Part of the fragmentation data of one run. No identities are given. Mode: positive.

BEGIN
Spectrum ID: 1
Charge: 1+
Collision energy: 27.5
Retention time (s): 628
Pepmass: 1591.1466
m/z;rel_int (%)
673.5196;100
146.9823;79
674.5218;60
573.4896;41
797.5153;33
697.4747;30
856.5915;23
798.5123;21
757.5568;18
552.5101;18
756.5566;18
574.4913;17
184.0733;16
1243.2190;16
551.5082;15
651.5379;15
1425.7780;13
618.6740;13
513.2474;13
500.5497;12
503.2120;11
196.8463;11
318.4908;10
329.8604;10
250.7608;9
233.1476;9
220.0818;8
125.0043;6
END

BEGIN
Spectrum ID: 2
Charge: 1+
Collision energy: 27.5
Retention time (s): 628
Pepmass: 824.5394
m/z;rel_int (%)
146.9823;100
573.4865;54
86.0967;31
697.4810;29
551.5048;28
756.5567;28
184.0738;23
91.9504;12
222.0159;4
441.2398;4
71.0863;3
83.0863;3
238.1056;3
665.6393;3
239.2385;3
245.1407;3
148.0581;2
END

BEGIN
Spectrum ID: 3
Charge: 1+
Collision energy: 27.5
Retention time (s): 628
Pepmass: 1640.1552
m/z;rel_int (%)
673.5251;100
623.5056;53
797.5231;38
146.9822;33
747.5051;32
856.5928;30
758.8049;22
764.0820;22
601.5201;22
637.5434;21
971.5332;21
415.0782;18
450.9648;17
231.0661;17
175.2194;15
156.7354;15
162.3047;12
END

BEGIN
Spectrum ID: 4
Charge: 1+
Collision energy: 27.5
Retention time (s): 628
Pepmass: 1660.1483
m/z;rel_int (%)
184.0740;100
673.5248;23
146.9822;23
797.1697;12
1397.3015;11
1309.1599;10
428.9468;10
766.8369;10
1259.1942;9
384.0072;8
225.0709;7
175.5777;6
133.0760;6
168.2662;6
155.3591;6
END

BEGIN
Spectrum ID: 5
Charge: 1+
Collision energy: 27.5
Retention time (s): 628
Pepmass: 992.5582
m/z;rel_int (%)
673.5195;100
146.9822;42
797.5052;34
86.0968;32
91.9495;21
91.9549;15
856.5740;11
550.4647;11
217.1386;10
770.3488;10
466.4323;9
359.1342;9
100.8764;9
239.2985;9
332.6818;9
END

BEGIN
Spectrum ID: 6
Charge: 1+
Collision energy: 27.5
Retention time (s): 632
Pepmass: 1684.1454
m/z;rel_int (%)
673.5201;100
146.9818;77
782.5766;67
599.5068;65
797.5057;58
723.5009;41
661.9703;32
1227.6973;30
674.5117;30
1632.9427;29
1603.8646;28
529.1028;28
793.4857;27
500.3164;23
496.7456;22
348.1078;21
177.7808;19
257.5081;19
143.2363;14
181.9841;14
134.9216;13
126.9791;12
END

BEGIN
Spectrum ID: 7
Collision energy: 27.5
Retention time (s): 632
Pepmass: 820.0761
m/z;rel_int (%)
184.0740;100
91.9539;18
91.9478;10
268.7968;6
514.8032;6
146.9832;6
595.9813;6
150.0512;6
68.8948;5
168.0904;5
96.0841;5
68.9230;5
END

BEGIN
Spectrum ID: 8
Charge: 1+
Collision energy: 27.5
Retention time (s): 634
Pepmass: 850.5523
m/z;rel_int (%)
146.9822;100
599.5026;63
723.4954;36
86.0967;30
577.5203;28
782.5690;25
91.9514;4
467.2531;4
184.0736;3
95.0861;2
239.2375;2
526.3264;2
86.9517;2
265.2534;1
71.0729;1
81.0704;1
631.1087;1
188.0091;1
164.9933;1
69.0702;1
446.9192;1
END

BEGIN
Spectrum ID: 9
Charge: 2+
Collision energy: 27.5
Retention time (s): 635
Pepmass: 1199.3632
m/z;rel_int (%)
599.5038;100
673.5208;98
782.5703;93
723.4961;69
797.5152;40
856.5855;37
600.5097;26
577.5228;25
783.5747;19
674.5258;19
724.5013;16
798.5108;14
1716.0940;9
2244.3591;9
1309.8341;8
488.3585;7
344.0034;6
344.5575;6
198.0892;5
175.7254;4
END

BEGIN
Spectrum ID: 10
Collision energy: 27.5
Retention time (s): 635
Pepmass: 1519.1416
m/z;rel_int (%)
184.0739;100
146.9823;9
782.5668;3
198.0896;3
185.0773;3
599.5057;3
574.4882;3
125.0002;2
784.5670;2
697.4808;2
577.5196;2
760.5820;2
725.4871;2
1203.9884;2
149.0745;2
113.6401;2
227.5824;2
143.2347;1
END

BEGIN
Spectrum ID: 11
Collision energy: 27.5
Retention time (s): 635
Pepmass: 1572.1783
m/z;rel_int (%)
184.0739;100
599.5029;23
782.5643;21
146.9823;21
723.4971;17
577.5251;9
185.0765;9
600.5074;8
724.4986;7
783.5762;6
198.0896;6
1332.1980;4
441.7125;3
866.2213;3
192.4299;2
186.0785;2
189.9146;2
271.1678;2
124.9996;2
181.8135;2
147.4456;2
109.1009;1
END

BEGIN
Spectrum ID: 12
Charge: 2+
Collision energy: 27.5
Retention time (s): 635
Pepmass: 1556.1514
m/z;rel_int (%)
782.5693;100
599.5050;69
723.4962;56
783.5704;31
577.5226;26
724.4971;25
600.5099;24
625.5214;19
808.5863;17
809.5880;13
750.5140;12
749.5130;10
626.5214;9
2449.9016;9
784.5786;8
1903.4194;7
482.0496;7
501.5613;6
607.1756;6
605.1082;6
298.3474;5
434.2990;5
298.6158;4
END

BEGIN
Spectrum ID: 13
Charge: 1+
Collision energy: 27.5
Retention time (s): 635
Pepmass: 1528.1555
m/z;rel_int (%)
184.0741;100
146.9824;22
599.5038;18
471.5028;12
444.3830;11
662.9933;10
190.0206;10
161.0063;9
END

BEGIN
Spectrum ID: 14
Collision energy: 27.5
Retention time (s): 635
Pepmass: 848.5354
m/z;rel_int (%)
184.0740;100
222.0146;73
91.9519;46
120.9666;11
489.2543;8
86.0968;6
764.0666;6
587.0311;6
516.9054;6
217.8725;5
80.0011;5
END

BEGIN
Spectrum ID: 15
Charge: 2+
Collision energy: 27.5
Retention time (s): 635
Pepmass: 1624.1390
m/z;rel_int (%)
782.5734;100
723.4974;77
599.5043;68
600.5068;41
2261.6599;31
783.5731;30
2195.9324;28
724.5017;25
671.6778;22
959.2392;20
352.4480;17
276.4958;16
254.0367;15
247.6718;15
249.8863;14
286.2162;14
END

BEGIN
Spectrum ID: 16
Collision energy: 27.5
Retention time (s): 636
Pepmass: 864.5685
m/z;rel_int (%)
146.9822;100
599.5029;80
184.0741;62
86.0968;52
91.9496;52
723.4929;31
577.5187;23
249.1358;15
782.5648;15
376.2345;14
295.9558;14
87.9685;13
END

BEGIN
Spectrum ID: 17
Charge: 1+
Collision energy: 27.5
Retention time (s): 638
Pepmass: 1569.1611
m/z;rel_int (%)
146.9821;100
184.0739;90
599.5027;73
625.5197;66
723.4965;49
626.5217;46
782.5699;44
600.5043;35
749.5087;33
783.5704;32
724.4987;31
577.5212;28
808.5862;27
750.5093;23
198.0893;20
809.5905;19
603.5402;16
604.5417;13
578.5231;9
649.5225;7
1086.7301;7
893.1981;6
409.6596;6
287.3057;5
124.9998;5
232.5722;4
188.0094;4
147.4779;4
END

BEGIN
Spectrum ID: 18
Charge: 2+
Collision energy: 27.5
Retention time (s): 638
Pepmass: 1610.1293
m/z;rel_int (%)
782.5702;100
723.4966;51
599.5032;49
577.5212;13
783.5696;8
1542.1337;6
724.4974;5
600.5087;3
774.6066;3
784.5733;3
1175.9758;3
2907.8984;3
782.7207;2
1301.5110;2
746.7557;2
495.8528;2
405.1069;2
307.3067;2
226.2603;1
END

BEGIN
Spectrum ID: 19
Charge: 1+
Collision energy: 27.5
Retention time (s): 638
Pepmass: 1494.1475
m/z;rel_int (%)
184.0739;100
185.0767;4
125.0003;3
734.5663;2
198.0893;1
760.5786;1
735.5693;1
761.5760;1
END

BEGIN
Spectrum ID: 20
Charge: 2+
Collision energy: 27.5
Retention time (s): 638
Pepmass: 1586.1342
m/z;rel_int (%)
782.5694;100
599.5032;94
783.5728;73
723.4971;70
760.5855;54
600.5084;42
724.5013;36
784.5740;19
577.5260;18
725.5042;18
886.6962;16
1544.1335;16
997.2836;12
314.7417;10
END

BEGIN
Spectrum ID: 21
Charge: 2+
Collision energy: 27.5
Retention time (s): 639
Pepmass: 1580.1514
m/z;rel_int (%)
782.5688;100
599.4991;95
723.4941;74
783.5690;59
673.5232;37
577.5219;32
724.5042;27
797.5159;26
856.5886;23
600.5120;20
578.5236;16
857.5870;14
1446.6888;13
674.5275;12
601.5119;12
2048.6001;11
598.7784;11
250.7239;8
216.9708;7
END

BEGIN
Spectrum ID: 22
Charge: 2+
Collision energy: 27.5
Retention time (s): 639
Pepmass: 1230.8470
m/z;rel_int (%)
782.5694;100
599.5020;69
723.4962;55
783.5731;26
577.5218;22
600.5089;17
724.5048;11
2179.8130;7
312.9821;5
437.7537;4
306.2635;4
257.9297;4
252.5288;4
255.6685;4
274.1935;3
END

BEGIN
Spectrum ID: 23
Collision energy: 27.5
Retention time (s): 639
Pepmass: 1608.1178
m/z;rel_int (%)
599.5040;100
146.9818;62
184.0737;53
782.5690;51
723.4988;45
600.5147;24
783.5753;22
1289.4750;19
616.7446;19
1177.3389;18
964.3280;18
927.6132;17
247.4290;13
235.0504;12
146.9912;8
END

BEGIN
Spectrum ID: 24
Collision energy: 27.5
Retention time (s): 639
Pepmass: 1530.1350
m/z;rel_int (%)
184.0739;100
146.9823;67
599.5047;34
723.4911;27
782.5652;24
600.5059;15
577.5237;14
756.5556;12
783.5791;12
573.4879;11
198.0899;9
680.6428;8
1500.1688;8
423.8636;7
951.8079;7
634.2760;7
326.4992;7
152.0514;6
401.4798;6
405.3532;6
END

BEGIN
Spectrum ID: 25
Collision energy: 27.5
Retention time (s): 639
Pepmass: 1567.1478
m/z;rel_int (%)
146.9822;100
599.5044;61
723.4991;56
184.0735;41
782.5734;40
600.5054;22
408.8602;21
1451.1283;20
630.5224;19
504.3479;19
450.3437;18
198.0885;14
175.4343;12
159.1848;11
128.5713;10
END

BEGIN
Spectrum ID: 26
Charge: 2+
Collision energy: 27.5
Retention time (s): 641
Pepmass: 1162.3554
m/z;rel_int (%)
599.5031;100
782.5697;96
723.4959;79
577.5212;35
783.5731;27
600.5061;23
724.4996;20
578.5212;7
198.0900;4
467.2540;3
526.3279;2
1542.1426;2
265.2534;2
441.2373;1
774.5931;1
783.7207;1
1543.1199;1
600.4102;1
END

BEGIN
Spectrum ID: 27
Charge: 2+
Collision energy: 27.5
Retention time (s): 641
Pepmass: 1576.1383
m/z;rel_int (%)
782.5696;100
599.5035;60
723.4958;58
783.5751;23
577.5225;18
724.4973;13
600.5045;12
1542.1508;6
578.5311;4
1543.1627;4
1484.6477;3
599.4077;3
677.4363;3
884.0251;3
277.7648;2
END

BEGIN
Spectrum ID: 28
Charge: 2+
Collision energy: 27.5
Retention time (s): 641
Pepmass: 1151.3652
m/z;rel_int (%)
184.0738;100
782.5683;30
599.5037;26
760.5880;26
723.5005;20
783.5794;15
504.3504;12
389.9767;10
362.7561;8
305.3794;8
293.0695;8
255.6418;7
END

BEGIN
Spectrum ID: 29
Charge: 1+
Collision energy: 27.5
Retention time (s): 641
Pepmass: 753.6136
m/z;rel_int (%)
184.0740;100
86.0967;4
91.9496;2
570.5239;1
125.0004;1
END

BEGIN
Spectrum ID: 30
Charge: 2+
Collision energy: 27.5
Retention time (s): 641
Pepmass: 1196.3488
m/z;rel_int (%)
782.5698;100
599.5034;74
723.4967;66
783.5734;31
577.5203;23
600.5038;23
724.4993;17
578.5244;6
504.3485;5
467.2548;4
1649.4166;3
2271.4026;3
1543.1730;3
1700.9741;3
198.0892;2
704.8167;2
265.2527;2
293.3659;2
326.3694;2
252.9872;2
END

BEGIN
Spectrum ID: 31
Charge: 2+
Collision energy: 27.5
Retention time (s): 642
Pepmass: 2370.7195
m/z;rel_int (%)
782.5704;100
599.5028;58
723.4958;51
783.5762;26
1542.1488;19
724.5009;19
1398.2698;10
600.5068;9
490.1305;9
END

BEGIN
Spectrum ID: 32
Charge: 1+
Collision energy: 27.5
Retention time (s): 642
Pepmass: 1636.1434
m/z;rel_int (%)
782.5634;100
599.5025;84
146.9823;72
723.5008;67
625.5237;57
808.5858;34
1103.0389;26
577.5209;23
531.8902;22
966.0490;22
837.5979;21
435.8483;18
294.6329;17
329.7328;16
315.7250;16
198.0896;15
360.8306;15
346.3908;15
147.3493;13
136.3572;10
126.4731;9
114.6425;8
END

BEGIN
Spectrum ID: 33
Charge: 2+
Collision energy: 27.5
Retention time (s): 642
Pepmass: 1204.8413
m/z;rel_int (%)
782.5703;100
599.5038;83
723.4962;63
783.5767;22
1599.9319;22
577.5273;21
600.5088;21
248.4098;14
508.4048;14
419.6621;12
413.5247;12
256.9665;12
END

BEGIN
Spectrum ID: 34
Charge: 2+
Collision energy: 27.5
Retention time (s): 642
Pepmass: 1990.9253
m/z;rel_int (%)
782.5695;100
599.5056;47
723.4958;40
783.5726;36
724.5030;15
1542.1471;14
600.5084;13
577.5228;13
808.5831;11
1598.8976;8
1543.1542;8
1210.9989;7
839.1543;6
669.0076;6
426.7542;6
379.1999;5
END

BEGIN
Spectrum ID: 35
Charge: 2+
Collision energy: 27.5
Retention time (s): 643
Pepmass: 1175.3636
m/z;rel_int (%)
599.5027;100
782.5690;98
723.4952;85
625.5178;54
808.5853;42
749.5085;39
783.5731;35
577.5215;35
600.5076;31
724.5007;22
626.5202;18
603.5383;15
809.5909;15
750.5142;12
467.2555;9
578.5253;8
198.0897;6
526.3296;4
723.6236;4
604.5429;4
265.2532;4
749.6192;3
884.8489;3
346.5587;3
601.5042;3
652.0038;3
263.9148;2
349.5863;2
END

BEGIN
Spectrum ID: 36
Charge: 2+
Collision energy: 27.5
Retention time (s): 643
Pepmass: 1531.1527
m/z;rel_int (%)
782.5687;100
723.4932;64
599.5054;61
783.5729;50
760.5837;42
504.3481;27
600.5118;25
724.5032;22
577.5206;18
478.3318;15
1152.3613;14
761.5964;14
578.5302;10
1324.3007;10
329.5393;8
211.7093;7
271.5762;7
278.4543;7
289.8513;6
218.2200;6
END

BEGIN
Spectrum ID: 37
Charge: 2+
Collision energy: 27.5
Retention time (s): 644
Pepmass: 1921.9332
m/z;rel_int (%)
782.5697;100
723.4960;64
599.5037;56
783.5703;26
577.5200;18
724.5010;16
600.5059;16
1543.1344;7
1542.1569;6
599.5956;4
578.5262;4
784.5796;4
782.4232;4
3160.2202;4
2321.9810;3
774.6011;3
1048.1649;3
697.8460;3
685.5009;3
830.8304;3
674.5069;2
266.7335;2
292.8809;2
318.5159;2
END

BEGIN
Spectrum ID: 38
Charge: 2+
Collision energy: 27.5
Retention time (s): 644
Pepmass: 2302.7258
m/z;rel_int (%)
782.5701;100
723.4951;52
599.5027;37
783.5739;22
577.5226;10
1542.1361;9
724.4963;8
600.5090;8
1543.1461;6
1426.1772;4
508.5806;3
407.0381;3
399.7078;2
END

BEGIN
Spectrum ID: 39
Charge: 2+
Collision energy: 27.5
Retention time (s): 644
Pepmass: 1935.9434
m/z;rel_int (%)
782.5697;100
723.4964;54
599.5029;51
783.5711;30
808.5870;18
749.5146;16
625.5187;15
724.4950;15
577.5211;14
600.5065;10
809.5814;7
1542.1482;6
784.5805;5
750.5123;5
578.5240;4
467.2589;4
1569.1733;4
801.6213;3
871.1268;3
2466.8950;3
1238.5597;3
949.1437;3
626.5164;3
508.5947;3
329.4142;3
477.3563;2
276.7639;2
270.1924;2
END

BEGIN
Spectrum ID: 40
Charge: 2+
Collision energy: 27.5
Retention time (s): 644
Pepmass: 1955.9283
m/z;rel_int (%)
782.5690;100
723.4978;47
599.5025;43
783.5760;35
577.5234;18
724.4971;15
600.5080;12
1542.1464;11
784.5822;8
508.6442;6
831.3035;5
651.0452;4
568.9727;4
END

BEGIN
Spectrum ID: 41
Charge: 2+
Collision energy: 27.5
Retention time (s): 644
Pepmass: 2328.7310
m/z;rel_int (%)
782.5694;100
723.4954;47
599.5053;39
808.5820;31
783.5695;29
625.5202;18
749.5125;15
577.5243;15
724.5005;13
508.5914;12
600.5085;9
1546.6886;8
1728.0483;8
832.5980;7
690.1110;7
578.5249;7
487.0223;6
395.1750;6
382.5995;5
END

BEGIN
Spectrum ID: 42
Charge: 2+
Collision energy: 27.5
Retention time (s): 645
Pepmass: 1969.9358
m/z;rel_int (%)
782.5702;100
723.4948;68
599.5031;51
783.5697;39
808.5917;30
625.5188;18
724.5027;17
600.5054;14
577.5199;14
749.5126;13
2372.8555;9
809.5839;8
3072.2554;7
784.5776;7
2308.7542;7
2126.6887;7
1598.0052;7
578.5248;6
748.4993;6
684.5038;6
353.6964;5
306.4827;5
END

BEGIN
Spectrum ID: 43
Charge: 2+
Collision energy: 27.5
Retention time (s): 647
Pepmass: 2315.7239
m/z;rel_int (%)
2683.0112;100
782.5711;94
4173.9150;86
2024.8093;77
575.8802;70
723.4968;70
999.1947;69
424.2655;64
919.5168;61
517.6872;56
395.3078;52
END

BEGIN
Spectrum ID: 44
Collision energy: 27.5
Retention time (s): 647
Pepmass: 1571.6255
m/z;rel_int (%)
184.0740;100
185.0775;6
125.0003;3
198.0897;2
811.6082;2
760.5884;1
761.5900;1
810.6083;1
END

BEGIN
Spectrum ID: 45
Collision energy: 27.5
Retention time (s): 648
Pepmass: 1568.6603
m/z;rel_int (%)
146.9823;100
599.5034;86
625.5168;74
782.5682;55
723.4966;51
808.5849;41
749.5087;41
184.0738;39
577.5200;33
603.5388;20
649.5229;17
600.5071;14
783.5779;13
198.0899;11
724.5024;10
650.5303;9
578.5259;9
467.2532;8
832.5869;6
188.0088;5
1162.7347;5
601.5145;5
604.5500;4
651.5320;4
526.3327;4
604.4336;3
686.7556;3
265.2559;3
END

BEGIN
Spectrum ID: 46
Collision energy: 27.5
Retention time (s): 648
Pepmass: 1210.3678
m/z;rel_int (%)
91.9524;100
146.9821;89
86.0970;60
723.4882;34
91.9472;33
346.8358;27
307.2975;24
130.8947;21
END

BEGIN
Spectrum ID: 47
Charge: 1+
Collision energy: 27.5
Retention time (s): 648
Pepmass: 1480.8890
m/z;rel_int (%)
204.0878;100
186.0773;71
126.0550;46
1372.6726;37
264.2708;36
352.3781;35
595.8725;34
146.9823;33
1458.2572;32
445.8324;31
150.1390;31
275.8329;29
102.0752;28
END

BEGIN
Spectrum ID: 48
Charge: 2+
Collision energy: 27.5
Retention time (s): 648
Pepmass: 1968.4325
m/z;rel_int (%)
2794.0933;100
2907.3159;90
649.5275;82
723.5054;77
2546.2979;75
1213.1227;68
650.5214;63
692.1287;62
1150.6622;61
446.0414;60
END

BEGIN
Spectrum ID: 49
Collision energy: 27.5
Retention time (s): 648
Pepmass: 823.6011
m/z;rel_int (%)
184.0741;100
91.9524;20
185.0780;15
597.4562;7
465.8049;7
300.2599;6
237.2848;6
86.0962;6
413.0302;5
144.9958;5
END

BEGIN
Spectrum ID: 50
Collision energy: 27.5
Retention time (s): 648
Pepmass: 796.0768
m/z;rel_int (%)
184.0739;100
185.0779;10
91.9517;9
86.0967;3
415.4876;2
641.6088;2
125.0005;1
146.8963;1
241.7659;1
65.9437;1
60.0811;1
183.9350;1
121.8504;1
END

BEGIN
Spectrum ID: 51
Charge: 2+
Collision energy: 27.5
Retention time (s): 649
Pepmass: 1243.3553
m/z;rel_int (%)
649.5219;100
782.5764;71
650.5227;68
808.5819;54
1742.7037;50
1402.1409;45
945.7237;44
578.7806;39
770.6164;37
663.8832;34
334.0606;33
468.7898;32
470.0141;31
394.7757;28
217.4301;25
END

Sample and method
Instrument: Thermo Q Exactive Orbitrap
Run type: pooled QC
This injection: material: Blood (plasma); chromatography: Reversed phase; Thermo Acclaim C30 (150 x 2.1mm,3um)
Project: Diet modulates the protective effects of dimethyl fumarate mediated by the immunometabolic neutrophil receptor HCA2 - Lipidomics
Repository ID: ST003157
